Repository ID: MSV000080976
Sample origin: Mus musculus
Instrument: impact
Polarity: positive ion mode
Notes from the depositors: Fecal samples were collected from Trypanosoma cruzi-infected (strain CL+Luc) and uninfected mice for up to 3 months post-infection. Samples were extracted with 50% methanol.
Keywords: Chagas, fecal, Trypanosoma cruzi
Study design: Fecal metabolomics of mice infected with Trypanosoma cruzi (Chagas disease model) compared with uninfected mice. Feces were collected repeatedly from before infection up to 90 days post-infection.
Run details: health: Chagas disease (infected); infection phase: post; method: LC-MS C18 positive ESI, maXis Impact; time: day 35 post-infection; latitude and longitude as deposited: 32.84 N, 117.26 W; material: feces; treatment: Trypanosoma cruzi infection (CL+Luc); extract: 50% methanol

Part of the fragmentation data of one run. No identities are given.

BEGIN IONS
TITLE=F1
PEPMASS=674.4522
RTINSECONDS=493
671.424 100
670.926 74
117.096 40
634.915 36
651.394 30
175.138 29
671.930 27
103.045 26
131.074 25
99.084 23
133.090 19
87.048 18
233.182 18
115.079 17
END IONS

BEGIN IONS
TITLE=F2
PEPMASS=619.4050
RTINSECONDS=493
619.405 100
583.396 47
583.900 23
584.396 15
131.074 14
117.095 11
337.238 9
175.137 9
389.255 6
616.046 6
616.728 5
616.385 5
617.048 5
505.335 4
END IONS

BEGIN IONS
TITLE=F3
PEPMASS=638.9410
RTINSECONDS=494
117.094 100
175.137 58
233.178 43
612.413 42
612.918 38
389.250 35
621.380 32
635.413 31
389.215 31
117.058 25
505.296 25
447.290 24
87.050 23
331.210 22
END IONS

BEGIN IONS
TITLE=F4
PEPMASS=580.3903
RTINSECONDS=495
447.296 100
117.094 90
331.211 82
175.135 73
371.242 70
389.251 58
133.090 57
577.369 50
505.336 43
313.204 42
461.276 42
455.276 41
539.298 41
563.372 41
END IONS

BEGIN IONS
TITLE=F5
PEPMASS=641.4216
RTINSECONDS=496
641.420 100
117.096 5
612.413 5
175.137 4
612.917 4
447.263 3
505.302 2
389.215 2
313.199 2
613.418 2
233.177 2
117.057 2
621.380 2
389.252 1
END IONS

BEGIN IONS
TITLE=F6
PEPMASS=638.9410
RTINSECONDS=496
612.919 100
635.418 99
117.095 99
612.420 97
175.137 82
389.214 78
117.059 64
447.264 64
505.298 60
563.339 56
389.253 48
115.080 46
313.201 45
635.736 44
END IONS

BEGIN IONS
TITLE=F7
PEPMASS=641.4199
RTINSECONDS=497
641.418 100
612.417 7
117.095 5
612.915 5
389.218 4
175.137 3
447.258 3
563.337 3
613.423 3
621.388 3
447.297 2
313.199 2
389.252 2
117.058 2
END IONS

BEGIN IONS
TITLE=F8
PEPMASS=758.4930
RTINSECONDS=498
758.493 100
117.095 6
175.137 5
233.178 3
157.109 3
739.447 3
186.127 3
447.297 2
389.252 2
681.403 2
103.043 2
158.078 2
391.195 2
331.213 2
END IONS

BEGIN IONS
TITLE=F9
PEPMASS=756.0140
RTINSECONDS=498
117.095 100
175.136 92
752.506 79
233.176 53
157.108 44
739.444 36
157.127 35
103.042 32
186.127 32
681.404 31
447.296 28
753.000 28
115.081 27
391.199 26
END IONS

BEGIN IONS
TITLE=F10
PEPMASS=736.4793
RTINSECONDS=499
736.479 100
117.095 6
175.137 6
233.178 4
186.128 3
103.043 3
695.418 3
579.333 2
463.255 2
157.107 2
313.203 2
115.079 2
521.294 2
389.255 2
END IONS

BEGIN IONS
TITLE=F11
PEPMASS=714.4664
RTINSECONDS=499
714.465 100
117.094 6
175.135 4
186.128 2
709.435 2
593.349 2
389.256 2
535.310 2
233.181 2
651.394 2
103.043 2
157.107 2
447.288 2
477.270 2
END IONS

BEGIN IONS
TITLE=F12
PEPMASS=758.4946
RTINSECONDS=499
758.492 100
117.094 8
175.136 6
447.295 4
186.127 4
389.254 3
233.176 3
739.442 3
623.363 3
565.319 3
681.399 3
115.080 2
157.126 2
313.203 2
END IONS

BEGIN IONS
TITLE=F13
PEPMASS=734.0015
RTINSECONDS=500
117.095 100
175.136 69
730.492 53
389.252 50
157.124 44
637.376 42
115.080 34
103.043 33
233.179 33
405.213 31
447.294 30
521.294 30
695.417 27
313.203 25
END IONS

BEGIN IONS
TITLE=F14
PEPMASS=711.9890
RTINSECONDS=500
117.094 100
175.137 97
233.177 47
709.441 40
651.393 38
186.128 35
157.126 35
593.351 34
535.308 34
419.228 33
708.476 33
477.268 31
685.968 28
389.251 27
END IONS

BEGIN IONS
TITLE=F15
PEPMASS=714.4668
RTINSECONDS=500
714.466 100
117.096 5
709.437 2
651.393 2
175.136 2
233.179 2
186.128 2
447.292 2
103.043 2
157.107 2
419.231 2
389.254 2
535.309 2
331.213 2
END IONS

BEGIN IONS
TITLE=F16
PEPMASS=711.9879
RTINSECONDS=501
117.095 100
175.136 62
651.393 45
709.447 43
389.252 42
157.127 41
233.178 36
477.268 34
361.184 31
447.293 29
593.357 28
99.085 27
708.478 27
103.042 26
END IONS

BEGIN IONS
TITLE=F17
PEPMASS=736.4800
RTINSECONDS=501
736.481 100
117.095 5
175.136 5
389.251 3
99.084 3
233.179 3
157.126 3
695.419 3
637.377 3
579.341 2
463.252 2
313.203 2
447.295 2
521.301 2
END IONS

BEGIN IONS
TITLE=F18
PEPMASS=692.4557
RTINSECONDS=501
692.453 100
117.096 5
175.136 4
665.407 3
433.243 2
689.443 2
389.257 2
491.290 2
233.177 2
103.043 2
186.129 2
313.203 2
663.947 2
549.323 2
END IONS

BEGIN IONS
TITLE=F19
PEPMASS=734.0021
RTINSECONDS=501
730.490 100
117.095 96
730.993 82
175.136 65
186.128 42
313.201 40
389.250 38
99.085 37
695.421 37
521.292 37
233.180 35
87.049 31
157.128 30
405.215 27
END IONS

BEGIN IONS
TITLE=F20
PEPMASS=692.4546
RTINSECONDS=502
692.454 100
117.095 5
175.136 4
607.367 3
491.283 3
389.253 2
433.244 2
663.449 2
447.294 2
186.129 2
103.043 2
375.202 2
157.108 2
549.324 2
END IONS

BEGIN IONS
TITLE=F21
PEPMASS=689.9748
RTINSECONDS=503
117.095 100
175.137 62
433.244 44
115.079 43
491.286 42
686.457 41
103.043 40
375.204 39
389.254 32
607.363 31
157.109 27
686.954 27
665.401 26
233.176 25
END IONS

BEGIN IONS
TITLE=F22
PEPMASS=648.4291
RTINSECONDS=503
648.427 100
612.415 26
612.915 22
645.414 19
645.753 19
646.087 14
131.075 13
586.393 8
613.422 8
117.097 8
389.256 7
590.728 5
157.127 5
461.276 5
END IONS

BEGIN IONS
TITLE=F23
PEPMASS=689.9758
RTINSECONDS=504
686.466 100
117.096 88
175.136 83
103.043 52
686.969 50
389.252 48
233.178 44
549.321 41
607.370 40
115.081 40
665.412 39
157.124 39
313.204 38
157.108 37
END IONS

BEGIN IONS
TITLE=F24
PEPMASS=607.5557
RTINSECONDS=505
369.354 100
606.051 49
370.358 40
175.137 29
447.295 27
117.093 22
389.253 21
179.184 19
121.105 17
205.197 16
135.121 15
505.334 15
203.183 14
95.090 14
END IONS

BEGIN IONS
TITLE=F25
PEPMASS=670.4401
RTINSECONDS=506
670.440 100
117.094 5
175.136 3
389.214 3
641.434 3
641.945 3
389.248 3
621.382 2
447.262 2
563.343 2
505.302 2
186.126 2
233.176 2
331.176 2
END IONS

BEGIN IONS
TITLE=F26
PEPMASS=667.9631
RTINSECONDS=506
665.098 100
665.430 94
117.094 86
664.758 82
175.136 73
447.263 47
641.439 44
665.767 43
641.933 34
389.217 33
621.387 32
664.446 30
157.127 29
505.298 28
END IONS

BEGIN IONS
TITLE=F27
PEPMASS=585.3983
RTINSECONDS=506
389.251 100
117.096 78
505.336 77
447.293 72
313.202 62
175.137 62
583.399 54
553.317 53
582.386 42
437.240 42
177.116 35
390.247 31
491.305 31
233.179 30
END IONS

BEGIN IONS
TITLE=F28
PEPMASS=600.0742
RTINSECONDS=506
389.251 100
117.095 96
447.295 88
175.137 64
505.332 49
313.200 48
597.349 47
371.239 46
563.377 42
539.305 39
133.091 36
233.176 30
390.258 30
448.301 30
END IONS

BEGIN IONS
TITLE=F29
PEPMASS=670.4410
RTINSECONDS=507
670.439 100
117.096 5
175.136 4
641.436 3
641.934 3
389.217 3
117.059 3
389.253 2
505.334 2
563.343 2
621.387 2
331.213 2
447.289 2
505.307 2
END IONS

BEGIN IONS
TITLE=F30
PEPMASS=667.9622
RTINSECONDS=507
664.762 100
665.102 93
665.433 70
117.095 58
175.135 34
447.258 31
641.440 28
665.768 27
447.292 26
505.300 25
641.943 25
157.127 20
389.251 18
157.108 18
END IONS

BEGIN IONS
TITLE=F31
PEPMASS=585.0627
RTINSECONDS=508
389.254 100
117.094 72
447.295 68
175.137 57
437.244 56
563.375 44
331.211 42
582.038 37
553.320 36
313.199 34
582.381 33
89.063 31
583.395 30
462.280 29
END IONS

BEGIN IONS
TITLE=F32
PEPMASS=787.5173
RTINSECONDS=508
787.513 100
117.095 7
175.137 6
389.255 4
157.106 3
186.128 3
681.400 3
739.446 3
505.336 3
157.127 3
447.294 2
115.079 2
565.323 2
623.361 2
END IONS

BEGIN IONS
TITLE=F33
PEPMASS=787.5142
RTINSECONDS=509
787.514 100
117.094 8
175.137 6
681.404 3
447.296 3
186.128 3
99.085 3
233.178 3
623.363 3
157.107 2
389.253 2
565.322 2
739.450 2
157.126 2
END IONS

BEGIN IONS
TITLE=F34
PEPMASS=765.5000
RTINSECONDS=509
765.500 100
117.095 8
175.138 6
233.178 4
389.254 4
753.465 3
447.292 3
186.128 3
157.125 3
695.421 3
637.380 2
99.085 2
313.201 2
505.337 2
END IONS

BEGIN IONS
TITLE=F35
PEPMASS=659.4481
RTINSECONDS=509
117.096 100
175.137 99
133.090 87
447.261 71
656.926 65
117.058 64
99.086 60
656.424 55
389.214 53
505.324 47
621.382 47
563.341 41
157.129 35
166.095 33
END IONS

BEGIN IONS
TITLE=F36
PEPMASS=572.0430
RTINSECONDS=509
572.040 100
117.096 19
389.252 13
313.202 11
447.296 10
567.336 9
175.137 8
505.340 8
570.038 8
509.295 7
393.213 7
255.161 6
99.086 6
498.304 6
END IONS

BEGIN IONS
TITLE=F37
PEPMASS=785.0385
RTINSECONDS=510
117.095 100
781.527 93
175.136 71
389.251 45
782.022 45
781.023 40
233.179 35
157.125 33
681.403 32
99.085 31
449.239 30
739.448 28
157.108 28
158.079 28
END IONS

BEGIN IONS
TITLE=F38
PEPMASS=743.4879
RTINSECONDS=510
743.487 100
117.094 7
175.137 6
186.128 4
447.295 3
389.254 3
157.127 3
709.435 3
593.354 3
651.399 3
157.107 3
99.084 2
233.180 2
535.315 2
END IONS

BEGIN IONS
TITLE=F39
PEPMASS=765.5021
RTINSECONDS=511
765.502 100
117.095 8
175.136 6
186.127 4
233.179 4
695.419 4
447.295 3
389.255 3
521.294 3
157.126 3
157.108 2
579.340 2
563.379 2
347.169 2
END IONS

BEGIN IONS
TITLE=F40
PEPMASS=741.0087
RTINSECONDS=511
117.095 100
175.137 97
737.491 42
593.354 40
186.128 35
233.179 35
651.390 32
505.334 30
447.295 27
535.311 26
157.125 26
215.149 26
709.430 25
477.269 25
END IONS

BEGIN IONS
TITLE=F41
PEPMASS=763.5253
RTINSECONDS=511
117.095 100
175.137 75
233.178 51
389.250 46
753.465 46
99.085 43
447.299 39
505.338 36
637.386 33
115.079 33
157.127 32
695.420 31
87.049 30
563.376 29
END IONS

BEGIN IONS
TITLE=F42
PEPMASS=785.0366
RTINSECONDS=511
781.528 100
117.095 43
782.033 43
781.026 40
175.137 33
233.179 16
782.526 15
157.126 14
389.258 13
623.373 11
115.078 10
739.450 9
99.084 9
157.108 8
END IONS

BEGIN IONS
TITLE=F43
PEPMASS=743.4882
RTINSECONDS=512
743.487 100
117.095 5
175.136 4
419.229 3
447.294 3
233.178 3
593.349 3
477.266 3
709.439 3
157.107 3
535.311 3
389.251 2
99.085 2
505.336 2
END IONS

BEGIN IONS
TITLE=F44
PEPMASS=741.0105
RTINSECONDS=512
175.136 100
117.095 81
737.502 66
447.296 58
709.441 48
389.251 42
186.128 42
233.179 40
651.391 37
115.080 36
99.085 34
593.354 34
535.311 33
157.128 30
END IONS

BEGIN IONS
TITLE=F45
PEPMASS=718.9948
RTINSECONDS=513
175.137 100
117.095 76
157.124 48
715.470 46
186.129 41
433.241 39
233.177 38
607.362 37
447.294 36
549.329 35
491.290 32
665.409 31
389.255 31
505.337 28
END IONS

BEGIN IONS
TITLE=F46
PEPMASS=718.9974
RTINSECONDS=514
175.137 100
117.095 94
389.254 62
715.469 54
186.128 51
433.241 46
157.124 45
491.286 43
447.289 41
607.368 39
103.044 39
549.330 38
665.409 37
692.476 37
END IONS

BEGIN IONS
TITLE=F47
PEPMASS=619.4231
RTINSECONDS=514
175.136 100
117.095 98
447.294 77
389.253 76
133.089 52
89.065 45
539.305 44
505.337 43
331.214 41
583.398 41
563.374 41
115.077 40
177.117 39
233.182 38
END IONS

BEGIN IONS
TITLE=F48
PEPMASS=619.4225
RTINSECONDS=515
389.253 100
117.095 98
175.139 70
447.293 65
597.346 63
505.334 61
313.203 53
616.062 50
89.063 49
233.179 44
87.048 43
563.379 43
455.279 41
331.212 40
END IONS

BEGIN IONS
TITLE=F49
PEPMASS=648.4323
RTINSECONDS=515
648.427 100
612.420 26
612.917 22
117.095 14
613.419 11
645.415 10
175.135 10
645.745 9
389.253 8
645.084 8
331.212 6
233.179 6
645.470 6
133.089 6
END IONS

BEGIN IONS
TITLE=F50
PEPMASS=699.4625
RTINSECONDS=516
699.462 100
117.096 6
563.343 3
389.251 3
505.303 3
175.138 3
233.179 3
679.425 3
697.093 3
99.085 3
389.220 3
447.260 3
115.080 3
621.387 2
END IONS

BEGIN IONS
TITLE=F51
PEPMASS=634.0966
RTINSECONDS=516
117.095 100
447.297 99
175.136 73
389.255 71
505.338 66
563.379 48
621.422 43
631.397 40
506.335 38
233.179 36
133.089 32
622.425 27
331.212 26
313.205 26
END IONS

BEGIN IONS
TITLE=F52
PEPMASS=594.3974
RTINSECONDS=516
591.386 100
591.723 82
592.057 63
592.391 23
389.256 16
447.293 15
117.095 11
175.137 9
407.192 9
133.089 7
592.720 7
331.213 6
563.369 5
505.345 5
END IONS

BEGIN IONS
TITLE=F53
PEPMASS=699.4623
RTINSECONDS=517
699.462 100
117.095 7
175.136 4
447.292 3
389.254 3
621.382 3
117.058 3
505.301 3
563.345 3
679.422 2
186.130 2
670.963 2
115.080 2
697.426 2
END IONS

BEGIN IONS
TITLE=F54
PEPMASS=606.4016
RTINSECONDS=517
606.398 100
447.294 17
389.254 12
117.094 12
313.206 9
505.336 8
603.382 8
433.269 7
175.138 7
553.326 6
604.359 6
549.345 6
604.398 6
603.710 6
END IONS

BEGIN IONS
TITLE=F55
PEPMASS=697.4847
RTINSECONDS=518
117.095 100
175.137 71
389.254 56
670.463 51
233.180 46
505.304 41
389.216 40
621.379 36
447.288 36
99.086 34
679.428 34
331.210 31
670.964 30
447.261 30
END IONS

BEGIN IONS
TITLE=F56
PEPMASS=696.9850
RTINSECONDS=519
175.136 100
117.095 92
505.304 64
233.179 62
447.294 60
670.459 53
693.473 53
389.216 46
331.212 46
447.261 46
157.128 46
389.256 44
117.060 43
670.965 43
END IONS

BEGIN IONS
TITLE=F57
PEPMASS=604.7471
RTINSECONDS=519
117.095 100
447.292 73
505.337 56
389.255 55
133.091 46
313.203 44
175.138 43
495.274 42
448.298 38
563.378 36
99.085 31
437.242 30
233.182 29
331.210 29
END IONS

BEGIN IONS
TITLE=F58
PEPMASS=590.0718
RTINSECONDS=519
447.296 100
117.095 85
389.251 84
505.336 64
313.203 59
567.336 52
393.209 51
175.135 49
331.212 42
563.383 40
509.297 38
99.086 37
586.712 34
382.226 32
END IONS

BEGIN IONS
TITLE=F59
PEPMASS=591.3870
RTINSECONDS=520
591.387 100
117.095 11
447.292 10
389.252 9
505.334 9
393.212 8
567.333 6
563.381 6
175.137 6
509.296 6
411.247 6
589.370 6
440.268 5
313.199 5
END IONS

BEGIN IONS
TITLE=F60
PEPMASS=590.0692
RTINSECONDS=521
117.095 100
447.297 87
175.136 73
389.250 70
133.090 55
505.333 51
313.202 45
331.211 45
451.256 43
393.210 42
567.342 37
563.378 36
586.713 36
103.044 31
END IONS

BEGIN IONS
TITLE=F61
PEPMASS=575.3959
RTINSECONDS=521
389.253 100
447.293 87
117.095 79
505.339 67
175.136 49
563.381 47
331.212 35
349.184 33
448.295 32
407.223 30
233.177 29
523.307 28
133.089 28
144.083 25
END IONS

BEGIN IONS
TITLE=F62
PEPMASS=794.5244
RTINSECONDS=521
794.522 100
117.095 9
175.138 8
186.127 5
695.418 4
753.464 4
389.251 4
505.336 3
233.178 3
157.109 3
447.293 3
579.338 3
637.374 3
115.080 3
END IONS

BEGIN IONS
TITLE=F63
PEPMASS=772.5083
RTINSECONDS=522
772.509 100
117.095 9
175.137 5
447.295 4
389.255 4
157.108 3
233.181 3
505.334 3
767.481 3
157.125 3
709.436 3
419.226 3
99.085 2
593.356 2
END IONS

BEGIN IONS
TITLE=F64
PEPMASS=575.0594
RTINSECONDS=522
389.249 100
563.374 65
117.095 60
447.295 59
505.334 59
175.138 51
571.699 47
313.200 47
572.387 46
573.361 44
349.186 40
503.325 40
233.178 37
523.311 36
END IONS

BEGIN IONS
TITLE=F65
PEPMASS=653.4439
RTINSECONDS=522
650.423 100
117.094 97
175.136 90
133.091 83
595.399 79
177.116 72
447.294 67
650.089 66
89.064 58
99.084 57
595.738 54
233.178 53
115.079 46
651.438 46
END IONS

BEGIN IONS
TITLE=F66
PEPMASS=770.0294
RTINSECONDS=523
117.095 100
175.136 86
767.480 58
157.108 56
186.129 52
709.438 49
766.510 47
389.252 45
233.178 44
447.295 43
205.112 41
477.268 41
157.125 40
768.484 38
END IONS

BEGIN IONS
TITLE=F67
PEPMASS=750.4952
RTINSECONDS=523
750.496 100
747.821 13
747.488 11
748.154 7
117.095 6
175.137 5
748.489 5
389.253 3
447.296 3
491.284 3
233.178 3
186.130 3
157.107 3
505.333 3
END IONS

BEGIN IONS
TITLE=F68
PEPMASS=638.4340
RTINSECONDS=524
117.095 100
389.252 80
175.136 78
635.410 76
505.333 62
635.748 59
447.291 56
115.079 46
133.090 45
636.082 42
621.416 41
99.086 39
89.065 38
371.244 36
END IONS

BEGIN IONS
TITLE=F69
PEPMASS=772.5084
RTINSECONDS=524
772.509 100
117.095 9
175.137 7
447.296 4
233.179 4
389.251 4
99.084 3
157.108 3
186.129 3
157.126 3
535.309 3
767.481 3
505.338 3
215.149 3
END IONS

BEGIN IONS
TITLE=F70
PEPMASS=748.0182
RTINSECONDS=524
117.094 100
175.136 100
744.845 68
745.185 67
389.250 48
745.516 48
233.180 44
103.044 40
491.283 36
157.125 35
745.857 35
744.496 34
665.405 33
549.330 31
END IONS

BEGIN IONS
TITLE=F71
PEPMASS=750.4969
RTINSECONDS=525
750.496 100
747.822 12
747.484 11
748.157 9
117.095 8
748.491 5
447.293 4
175.137 4
505.337 4
723.454 4
233.179 3
186.129 3
389.253 3
549.326 3
END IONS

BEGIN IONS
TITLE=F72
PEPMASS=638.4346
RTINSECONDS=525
117.095 100
133.091 81
447.299 81
389.255 80
175.135 70
505.336 64
635.743 59
233.177 50
635.410 50
563.375 41
313.199 37
157.109 36
597.339 35
115.079 34
END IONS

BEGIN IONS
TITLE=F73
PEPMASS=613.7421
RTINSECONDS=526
610.736 100
611.069 77
611.403 73
117.095 19
611.738 19
447.294 16
389.255 15
505.340 12
175.137 12
563.372 11
612.074 10
407.191 10
610.382 10
505.295 9
END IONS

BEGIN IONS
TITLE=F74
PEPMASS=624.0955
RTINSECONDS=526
117.095 100
389.252 94
621.075 77
505.334 68
620.733 66
175.136 66
447.295 65
622.031 57
621.416 56
133.090 44
313.202 43
89.064 38
99.085 37
233.181 33
END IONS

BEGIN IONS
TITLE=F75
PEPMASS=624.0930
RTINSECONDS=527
117.095 100
389.255 84
447.296 82
505.339 78
175.137 69
622.032 68
621.070 67
133.091 63
621.423 63
233.179 43
371.243 43
157.126 41
563.378 39
462.281 38
END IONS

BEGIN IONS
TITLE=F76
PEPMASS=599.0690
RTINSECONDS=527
596.392 100
596.057 84
596.727 55
389.252 27
175.137 27
447.293 24
597.059 23
363.167 22
117.095 20
505.336 19
313.202 16
103.043 15
597.401 14
331.211 13
END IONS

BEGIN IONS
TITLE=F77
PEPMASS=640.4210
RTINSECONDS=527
640.420 100
389.253 15
447.296 15
505.336 11
638.723 10
175.137 10
117.095 9
621.421 7
638.383 7
313.200 7
563.378 6
133.090 6
331.211 6
637.403 6
END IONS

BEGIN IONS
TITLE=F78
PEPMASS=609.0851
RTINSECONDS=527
389.252 100
606.063 99
117.095 96
175.137 87
606.396 86
447.294 76
505.337 71
133.090 69
313.203 62
605.714 60
606.729 51
563.367 44
177.116 43
115.079 40
END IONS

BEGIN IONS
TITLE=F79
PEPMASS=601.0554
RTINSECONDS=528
601.054 100
117.095 18
447.296 17
389.254 15
505.332 11
175.136 10
313.204 9
563.374 9
99.084 8
595.336 7
331.211 6
363.160 6
133.090 6
103.044 5
END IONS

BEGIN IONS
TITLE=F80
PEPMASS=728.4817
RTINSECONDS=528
728.482 100
117.095 7
175.137 4
389.251 4
447.262 3
447.292 3
505.301 3
703.791 3
621.386 3
157.125 2
563.342 2
679.425 2
117.059 2
313.201 2
END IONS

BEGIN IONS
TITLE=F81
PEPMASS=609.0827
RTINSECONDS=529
117.095 100
389.255 90
175.137 76
447.295 76
505.335 73
606.398 57
133.090 57
606.066 53
563.375 43
233.176 38
331.211 36
313.200 36
157.126 32
115.080 32
END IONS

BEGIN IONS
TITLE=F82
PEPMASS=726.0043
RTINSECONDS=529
117.095 100
175.136 81
233.177 52
389.250 48
447.293 45
699.475 43
157.125 43
447.260 43
621.385 41
389.219 41
679.429 38
115.081 36
563.342 36
699.982 35
END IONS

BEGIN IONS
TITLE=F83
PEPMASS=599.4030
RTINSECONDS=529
596.394 100
596.057 67
596.729 40
597.062 22
117.094 13
597.396 11
389.255 9
175.138 8
447.293 6
505.332 6
133.092 6
596.337 5
313.198 5
331.213 5
END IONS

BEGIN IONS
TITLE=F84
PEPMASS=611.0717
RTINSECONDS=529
611.069 100
117.095 17
389.256 15
447.294 14
505.335 12
175.136 11
393.214 8
563.377 7
608.051 6
567.334 6
313.202 6
440.270 6
133.088 5
609.366 5
END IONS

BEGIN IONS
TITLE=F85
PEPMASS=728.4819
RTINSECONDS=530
728.482 100
117.095 9
175.136 5
99.085 4
447.292 4
389.248 3
389.215 3
505.337 3
505.303 3
447.262 3
157.125 3
186.127 3
621.385 3
115.079 3
END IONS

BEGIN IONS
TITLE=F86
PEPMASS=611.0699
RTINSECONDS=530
611.069 100
389.251 13
447.291 12
175.136 10
505.337 10
117.096 9
313.200 7
563.377 6
331.211 6
393.214 5
233.180 5
133.092 5
440.273 5
609.032 5
END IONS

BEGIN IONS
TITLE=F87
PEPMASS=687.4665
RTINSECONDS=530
133.090 100
117.095 93
175.136 64
684.444 51
629.425 49
629.758 47
115.080 41
684.105 40
685.215 36
177.116 33
684.955 33
233.180 32
630.090 31
623.401 30
END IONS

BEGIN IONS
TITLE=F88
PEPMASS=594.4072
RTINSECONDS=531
447.290 100
117.095 91
389.252 87
175.136 59
592.384 57
505.333 46
591.387 45
157.127 44
563.380 42
313.201 42
331.217 34
349.185 34
371.237 34
133.089 34
END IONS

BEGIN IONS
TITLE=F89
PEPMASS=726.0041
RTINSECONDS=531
722.496 100
117.095 94
175.137 87
722.997 61
447.294 46
233.178 45
157.128 44
563.341 40
621.388 38
389.253 36
447.256 34
117.059 32
389.217 31
99.085 31
END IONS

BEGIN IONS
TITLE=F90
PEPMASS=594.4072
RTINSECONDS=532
389.251 100
447.290 85
505.332 82
117.095 80
133.090 48
407.226 47
591.722 46
175.136 45
591.376 43
581.349 42
563.373 42
331.209 41
349.185 40
592.391 33
END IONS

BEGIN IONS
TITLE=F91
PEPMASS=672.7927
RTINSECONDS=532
670.457 100
670.960 77
669.441 13
669.952 13
669.770 8
133.090 7
117.095 7
175.137 7
447.293 5
177.116 5
115.079 5
87.047 4
99.085 4
157.127 4
END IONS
